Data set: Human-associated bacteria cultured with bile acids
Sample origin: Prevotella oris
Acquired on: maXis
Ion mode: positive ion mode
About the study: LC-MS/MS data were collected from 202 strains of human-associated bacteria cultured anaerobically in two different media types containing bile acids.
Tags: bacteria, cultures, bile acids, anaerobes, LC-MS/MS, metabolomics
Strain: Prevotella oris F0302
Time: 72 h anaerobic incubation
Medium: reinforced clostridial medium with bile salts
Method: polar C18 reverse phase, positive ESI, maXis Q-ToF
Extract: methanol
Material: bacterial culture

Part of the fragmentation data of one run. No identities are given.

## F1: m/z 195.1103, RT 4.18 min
85.9364 6
91.0553 14
98.0625 12
100.0213 6
107.0497 82
108.0547 3
108.9900 3
116.0023 8
118.0004 5
118.9429 5
124.1128 5
135.0453 100
136.9341 8
138.0213 6
140.9630 5
150.8949 5
151.0524 6
169.1322 5
172.9524 5
184.9351 6
195.1094 5

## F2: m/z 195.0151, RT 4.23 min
79.0532 6
84.9605 7
92.8984 4
98.0627 12
99.0642 5
106.0738 10
107.0500 91
109.0571 8
113.9986 9
116.9840 9
134.9243 4
135.0445 100
136.0462 28
139.0568 6
143.9729 5
156.9749 5
170.9608 8
173.0530 5

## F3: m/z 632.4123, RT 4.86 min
337.2548 4
355.2644 100
356.2673 31
357.2737 3
373.2743 20
374.2785 6
410.2636 2
419.2614 3
428.2713 3
431.2788 6
447.2426 14
448.2481 3
465.2548 23
466.2573 6
483.2641 5

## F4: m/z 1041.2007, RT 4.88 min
355.2643 26
356.2687 9
373.2751 49
374.2787 13
391.2874 3
605.3952 2
614.4005 3
623.4069 14
623.9066 9
624.4128 3
632.4117 100
632.9148 71
633.4144 35
633.9174 14
634.4098 5
799.5737 6
800.5812 3
817.5776 24
818.5799 13
819.5886 3
836.5551 6
837.0584 9
837.5422 4
838.5382 2
855.5275 59
856.5308 31
857.5356 10
858.5440 3

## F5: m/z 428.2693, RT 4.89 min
145.1014 4
147.1192 3
213.1653 3
245.1538 6
261.1870 2
337.2543 5
338.2581 2
355.2636 100
356.2676 26
357.2710 5
373.2742 6
374.2762 3
411.2202 4

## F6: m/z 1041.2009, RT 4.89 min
337.2516 3
355.2634 37
356.2678 8
373.2333 4
373.2746 70
374.2770 16
391.2863 5
437.2728 3
614.3943 6
623.4088 17
623.9106 9
624.4092 4
632.4104 100
632.9138 87
633.4158 40
633.9148 9
634.4116 8
781.5592 4
799.5702 9
817.5864 28
818.5848 15
836.5590 9
837.0547 10
837.5500 10
855.4203 3
855.5306 67
856.5348 39
857.5324 10

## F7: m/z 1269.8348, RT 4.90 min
447.2498 2
453.2579 14
855.5202 2
856.5274 5
857.5405 5
861.5447 100
862.5491 54
863.5483 18
864.5438 4
879.5511 4
880.5519 3

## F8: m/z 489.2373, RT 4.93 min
80.9491 35
97.0671 8
118.9827 8
131.0916 9
140.9196 10
185.1338 9
215.1855 9
229.1550 9
272.0383 10
323.1295 14
355.2701 17
411.2138 35
412.2273 13
429.2266 31
430.2425 23
431.2733 46
434.2405 14
437.2472 11
447.2401 100
448.2479 16
451.9999 9
453.2571 56
454.2642 13
456.2461 15
456.7271 10
465.2546 78
466.2763 11
483.2726 33

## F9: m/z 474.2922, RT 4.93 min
96.0797 4
166.1004 4
213.1659 7
254.1990 6
295.2501 5
321.1729 5
355.2625 50
356.2690 39
357.2683 6
417.2237 10
417.8147 4
418.2438 4
419.2330 6
429.2301 14
431.2783 100
431.3664 4
432.2832 50
433.2820 9
435.2491 10
436.2593 8
447.2500 40
447.9966 4
448.2432 11
449.2853 6
450.2935 7
451.2983 5
465.2572 46
469.2390 6

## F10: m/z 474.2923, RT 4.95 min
131.0889 6
147.1158 6
149.0125 7
189.1272 6
245.1557 7
294.1950 6
316.0450 6
337.2549 7
355.2656 100
356.2661 31
363.4495 6
399.2375 6
413.2705 6
417.2330 7
419.2681 7
420.2439 6
430.2466 5
431.2793 74
432.2801 20
433.2930 7
435.2516 5
437.2522 6
447.2421 35
449.2817 8
450.2977 7
465.2451 38
466.2701 7
472.3035 7

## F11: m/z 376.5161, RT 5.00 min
101.0584 5
119.0841 7
131.0020 8
139.1146 5
146.1039 8
161.1376 5
186.1367 10
199.1461 6
213.1692 9
215.1797 5
228.1465 7
228.1822 19
245.1559 8
247.1685 7
255.2105 9
256.2112 8
260.1682 7
274.1873 5
275.1847 6
278.1999 6
282.1898 6
294.9055 8
299.0931 5
320.8521 8
355.2639 15
356.2680 100
357.2720 16
374.2791 12

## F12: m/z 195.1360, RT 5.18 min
75.9462 6
83.0869 10
83.9422 6
84.9587 7
90.0483 7
98.0590 6
107.0484 51
108.0536 21
124.1174 7
135.0448 100
136.0473 7
137.0535 4
139.1126 7
144.9807 5
146.0320 6
149.0136 8
151.0701 11
164.0704 6
166.0767 7
179.0938 15
180.1001 7
191.0364 6

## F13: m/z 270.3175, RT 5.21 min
76.9260 5
102.1275 15
110.0701 7
119.0892 10
133.0661 6
155.9902 7
158.1845 8
167.0634 6
186.2228 100
187.2239 12
204.0124 7
226.1448 9
251.1454 5
254.2526 10
270.3174 73

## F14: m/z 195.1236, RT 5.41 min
77.0365 10
98.0603 18
107.0505 42
109.0448 7
120.9874 9
124.1105 8
135.0446 100
136.0505 7
137.1342 7
154.0738 7
164.9808 7
190.9581 9

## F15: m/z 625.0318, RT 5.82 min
393.9723 3
413.9767 3
415.9729 2
455.9893 3
475.9957 3
477.9895 6
540.0053 15
541.0098 3
558.0145 4
622.0290 100
623.0305 15

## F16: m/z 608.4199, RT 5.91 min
195.1384 2
243.2108 3
247.1702 2
339.2686 7
357.2795 100
358.2824 29
359.2877 4
394.2627 3
403.2691 4
412.2729 5
412.7771 3
431.2474 17
432.2497 3
449.2592 19
450.2600 5
467.2708 14
468.2671 2

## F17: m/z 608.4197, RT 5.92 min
215.1780 2
221.1538 3
247.1716 3
261.1884 2
321.2590 3
339.2680 3
357.2790 100
358.2842 26
359.2860 5
403.2690 3
412.2717 5
413.2398 2
421.2773 3
431.2464 18
432.2527 4
449.2585 20
450.2586 6
467.2676 11
468.2738 3

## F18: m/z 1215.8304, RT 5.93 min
431.2586 5
437.2653 4
823.5385 100
824.5427 51
825.5432 13
826.5472 4
829.5559 12
830.5647 2

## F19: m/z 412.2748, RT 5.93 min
119.0848 4
121.1013 4
133.1041 4
135.1186 9
149.1331 5
161.1319 10
175.1478 5
189.1623 2
193.1211 3
195.1373 8
196.1426 3
201.1642 3
207.1389 3
215.1811 10
217.1987 3
221.1559 6
229.1991 3
235.1684 4
243.2108 4
247.1713 4
249.1956 3
261.1872 6
275.2014 6
339.2744 8
357.2802 100
358.2835 22
359.2845 3
395.2312 7

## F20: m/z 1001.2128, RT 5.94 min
357.2790 16
358.2835 4
375.2953 2
590.4144 2
599.4097 4
599.9158 5
608.4194 100
608.9205 84
609.4227 36
609.9238 16
610.4264 4
610.9170 3
823.5380 10
824.5350 3

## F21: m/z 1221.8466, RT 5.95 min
357.2763 2
437.2646 72
438.2697 16
439.2713 4
757.5095 3
823.5366 7
824.5417 18
825.5443 20
826.5473 7
827.5395 6
828.5402 2
829.5573 100
830.5579 43
831.5658 14
832.5546 4

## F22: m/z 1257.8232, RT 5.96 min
437.2646 2
473.2405 100
474.2458 29
475.2413 28
476.2462 8
829.5573 5
865.5308 4
867.5308 2

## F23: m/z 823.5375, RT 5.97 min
241.9667 4
411.1768 4
415.2819 22
427.1315 3
428.3353 5
431.2733 19
432.2590 9
433.2683 4
436.2429 4
436.3310 6
437.1894 5
437.2558 8
447.2427 3
449.2543 14
451.2658 3
467.2677 10
522.8903 6
523.1974 3
537.2159 4
548.2694 3
619.3876 4
627.3940 15
627.9060 14
628.9062 9
747.0464 4
758.0806 4
760.2095 4
823.5424 100

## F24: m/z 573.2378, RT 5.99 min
95.0847 11
193.0858 9
200.9561 10
234.9376 10
247.1750 8
357.2859 12
399.1557 9
404.8056 12
412.1634 8
413.9795 9
419.2327 11
437.2639 100
438.0869 10
438.1324 8
438.2648 31
449.2517 16
451.2697 16
468.2722 17
484.2552 8
499.1899 13
499.6115 11
503.2720 13
505.2419 25
505.4009 8
506.2496 15
513.2701 15
516.2488 9
529.1888 12

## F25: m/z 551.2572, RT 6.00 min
112.9927 7
151.0555 6
155.0809 6
158.9683 9
247.0750 7
264.1967 6
269.0490 7
288.9205 9
330.9098 7
355.1416 6
387.7499 6
390.8793 7
412.2051 9
415.2791 6
415.3078 8
416.2946 14
421.1955 7
431.2484 11
437.2608 100
438.2718 37
449.2582 14
455.2760 7
459.1552 10
466.6915 9
467.2719 6
471.8856 7
487.2467 9
505.2507 33

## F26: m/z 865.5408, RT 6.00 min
80.9478 33
82.9460 8
90.9793 7
132.9883 9
200.9554 11
238.9486 8
287.1016 8
398.9081 9
399.1013 7
437.2629 21
438.2725 9
450.0219 10
454.7333 9
468.2752 8
473.1624 11
473.2380 100
474.2431 22
475.2376 56
476.2409 19
499.0009 7
548.2381 8
551.1401 9
611.9059 7
622.0252 7
777.8433 10
797.1691 9
825.5522 10
835.5126 10

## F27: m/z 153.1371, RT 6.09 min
79.0536 6
80.0501 5
97.0618 4
97.0708 5
111.0745 8
112.0059 10
125.1074 14
153.1388 100

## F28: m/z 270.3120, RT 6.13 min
91.0577 11
93.0684 20
97.9653 23
102.1327 24
154.1093 24
186.2206 100
226.1344 24
227.0551 15
228.1414 15
235.0634 17
240.0778 18

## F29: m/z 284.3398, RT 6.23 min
80.9482 100
86.0963 41
88.9537 37
111.0204 55
140.0660 40
165.1013 60
198.2383 54
200.8929 31
225.1347 40

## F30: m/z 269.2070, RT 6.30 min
84.9641 18
95.0895 16
107.0823 34
108.9630 22
116.9096 25
133.0634 26
135.0635 21
137.0413 14
172.1676 23
185.2010 15
186.2218 100
195.1345 16
203.0363 24
207.2062 20
216.1654 30
226.2499 31
232.0775 12

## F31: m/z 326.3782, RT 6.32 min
77.0057 12
164.9111 9
180.0866 11
186.2211 8
243.7887 9
244.1321 8
245.1042 12
311.0652 12
324.3380 14
324.3645 20
326.3806 100

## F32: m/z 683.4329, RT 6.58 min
158.9820 8
200.9516 5
214.9560 6
218.9219 4
243.1389 5
268.8613 6
299.0656 4
310.9312 5
317.1953 8
344.9945 7
357.0820 5
370.8876 4
380.2863 7
387.1827 5
394.8361 6
411.1407 5
415.2721 5
422.2115 4
553.2554 3
571.1315 3
621.8334 4
644.0232 5
680.4359 5
683.4318 100

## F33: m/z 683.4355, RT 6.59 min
149.0473 6
181.0806 3
196.9952 4
216.9386 3
223.0457 5
226.9537 4
232.9620 4
280.9147 3
281.0500 3
296.1119 4
321.1484 3
343.0437 3
345.2449 8
357.1414 4
360.2188 5
361.0142 3
368.1762 4
377.9894 4
383.1516 4
403.9929 3
407.3267 4
425.2026 3
468.7213 4
481.2132 3
647.4509 5
681.4005 4
681.5027 4
683.4346 100

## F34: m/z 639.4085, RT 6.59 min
90.9732 4
158.9637 4
164.9367 4
177.9826 3
184.8898 4
200.9543 3
213.1178 3
252.9651 5
278.9236 3
300.2353 2
342.9238 2
344.7914 3
381.2383 3
390.7750 3
434.2593 3
442.1471 2
446.9130 4
451.0201 2
474.8542 4
481.2398 3
499.2386 2
507.1810 3
553.3204 3
573.2427 3
635.4305 3
637.1021 9
637.3989 3
639.4092 100

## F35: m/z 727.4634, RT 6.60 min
90.9766 15
100.1213 8
158.9668 5
162.9090 9
203.0282 8
226.9491 9
252.8804 7
315.1917 8
320.8737 13
326.9638 6
359.2085 8
371.9727 9
379.8535 6
392.8268 6
410.7906 5
412.7949 4
455.2798 4
455.9247 5
567.8153 6
583.1671 8
592.3420 4
615.1762 5
616.8733 5
660.3430 5
724.4795 4
727.4608 100

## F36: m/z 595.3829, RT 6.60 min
90.9759 3
128.9543 3
140.9605 4
184.0796 3
184.8905 8
193.9252 4
200.9566 7
217.0450 4
252.8764 13
256.9903 7
259.1197 4
270.0992 3
283.2658 4
284.9311 6
321.8697 5
330.8549 3
331.1375 4
342.1150 3
347.1769 4
352.8823 5
384.7661 4
392.8589 3
437.2139 4
487.3003 3
525.2929 3
592.4020 4
593.3461 6
595.3810 100

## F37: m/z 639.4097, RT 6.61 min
121.0133 2
125.0646 3
158.9643 3
200.9553 13
217.0497 3
223.0944 3
224.8869 3
230.9609 3
296.8707 4
376.8398 3
377.2073 2
387.8506 2
405.8368 3
438.2793 2
471.0492 5
483.2274 3
490.2915 3
492.8405 2
510.9809 4
530.8717 3
532.9986 2
636.4531 3
637.1096 4
637.2964 2
637.4521 3
637.6603 4
637.7335 4
639.4071 100

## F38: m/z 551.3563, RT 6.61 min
140.1462 5
184.8887 3
185.8849 3
219.0704 4
227.1275 3
239.2218 4
263.0273 4
263.8726 3
318.1513 4
330.9993 4
345.2537 7
385.1924 5
387.1815 4
413.0863 3
413.1476 4
431.1690 6
437.2667 13
481.2672 4
518.2084 3
548.3231 3
548.3841 3
548.4698 5
549.3130 2
549.5081 4
551.3601 100

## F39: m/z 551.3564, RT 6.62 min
127.0361 2
128.0415 4
128.9550 5
140.0647 3
182.1162 3
193.1437 5
197.0809 3
218.0617 2
235.1445 3
272.1526 3
285.8275 4
298.3465 4
310.8604 3
311.2961 3
320.1705 4
389.2528 2
409.2265 3
414.7713 3
425.2147 9
437.2459 3
438.2703 4
465.2402 3
482.2931 3
486.9763 3
503.3304 3
548.3705 3
549.3907 3
551.3550 100

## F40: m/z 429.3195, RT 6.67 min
90.9765 52
137.0620 5
158.9652 35
167.9960 5
181.0137 5
226.9487 9
259.0309 5
261.1302 5
311.2932 4
325.3321 3
360.2063 3
361.2377 5
426.3661 5
429.3193 100

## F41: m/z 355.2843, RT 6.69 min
77.0063 7
78.0052 7
81.0725 7
93.0734 11
97.1036 5
105.0367 9
107.0871 7
109.0990 5
113.0404 5
117.0364 5
119.0513 6
127.0445 5
129.0724 7
133.0661 6
133.0999 9
135.1185 12
137.0639 6
147.0810 10
151.0782 7
157.0968 4
162.1316 6
162.9117 6
184.8953 6
203.1427 6
204.0623 5
205.1160 7
271.2824 4
355.2813 100

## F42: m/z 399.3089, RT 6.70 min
123.1176 7
163.0379 8
163.1436 5
171.0783 4
346.1371 5
357.1443 7
376.2387 6
382.3108 7
396.3469 6
396.4517 7
399.3073 100

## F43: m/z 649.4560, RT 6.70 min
90.9756 5
102.0901 5
107.9700 5
128.9540 6
175.0279 6
187.0002 5
193.0482 7
193.0822 6
200.9509 8
226.9581 6
229.1173 6
237.1056 6
242.9418 5
264.2672 5
267.1509 6
295.1370 5
329.1773 5
345.2431 5
389.1880 5
391.2509 5
424.1894 5
467.1631 5
490.2910 6
603.6891 5
604.3344 8
608.2789 7
647.5232 12
649.4489 100

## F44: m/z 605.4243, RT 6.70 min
117.0902 7
128.9538 13
163.0003 7
181.0241 6
186.0805 6
200.9524 96
226.8757 7
226.9541 13
264.9285 11
286.8530 5
314.8515 5
320.1837 6
363.0899 4
367.2607 4
400.2425 6
419.1893 6
479.1996 5
519.3998 4
536.0733 4
554.8090 5
570.3426 6
601.4579 6
603.3754 6
605.4257 100

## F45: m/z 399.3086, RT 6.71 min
178.0202 8
184.8893 13
198.9948 5
262.8625 7
319.9989 6
322.2444 5
334.3485 7
397.2318 9
399.3095 100

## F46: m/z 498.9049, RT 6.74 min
81.0711 11
90.9773 100
108.9856 8
156.9983 9
158.9646 81
179.1059 10
182.8947 10
184.0775 6
184.8910 32
226.8789 9
226.9517 40
227.9539 6
252.8686 9
275.0556 7
367.1938 5
379.2695 6
433.3268 7
437.2195 12
496.3264 30
496.8259 29
497.3383 17

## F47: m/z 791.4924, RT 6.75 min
90.9751 8
158.9571 9
164.9218 7
216.9243 18
217.0901 7
226.9518 11
242.9369 11
244.0998 10
306.9211 7
310.9342 8
312.9642 7
318.9997 7
320.8566 7
339.1417 7
354.9010 9
378.9176 7
384.8949 7
388.8542 25
400.9083 7
420.8849 9
451.1779 7
453.2633 9
516.8033 7
523.1254 7
527.9417 7
688.9937 7
759.5867 9
791.4933 100

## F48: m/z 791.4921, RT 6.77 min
90.9762 8
132.9826 5
155.0012 7
184.0853 7
218.9117 4
226.9539 11
235.0934 5
244.9871 6
252.8755 4
310.9243 4
335.1979 6
352.8304 4
352.9447 6
362.9287 13
448.8205 4
456.7703 5
483.2170 5
500.3113 4
589.2291 4
605.9662 5
628.9285 6
720.9491 4
729.0220 4
735.4155 8
736.4326 6
775.4569 4
789.2067 4
791.4879 100

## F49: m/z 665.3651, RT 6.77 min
90.9777 21
144.0783 8
158.9638 13
184.8844 7
200.9525 21
215.0838 7
262.8653 6
273.1817 9
326.8865 7
329.2588 8
339.0822 7
348.8008 10
372.2690 7
429.8963 8
435.1882 6
436.8647 7
491.2620 6
496.2624 7
518.4281 7
533.2465 7
546.3041 15
547.2732 9
591.2907 8
608.3190 8
609.3154 8
621.3640 8
663.4688 30
665.3685 100

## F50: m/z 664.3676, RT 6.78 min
80.9456 3
90.9786 4
128.9531 5
136.0626 6
200.9568 5
226.9529 10
236.9217 3
252.8758 7
264.9311 4
311.2917 3
312.3007 4
321.8747 3
326.8973 3
330.1648 4
355.0903 3
377.2558 3
388.8388 3
392.0112 3
420.8628 3
491.2381 3
518.3180 4
546.2947 5
574.4027 4
598.4146 3
608.2911 6
619.9006 3
657.0441 4
664.3683 100

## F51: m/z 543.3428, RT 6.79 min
90.9803 4
96.0831 4
132.9868 7
153.0524 4
184.8929 11
200.2454 5
200.9533 39
220.0999 4
226.8787 5
232.1462 4
233.1440 5
237.1093 4
241.0204 4
256.2672 5
284.3011 11
320.8701 6
324.8430 6
360.2046 4
404.9126 5
407.2395 100
408.2431 14
409.2407 9
476.2969 4
487.2817 6
540.5280 5
541.2241 5
541.5381 4
543.3415 53
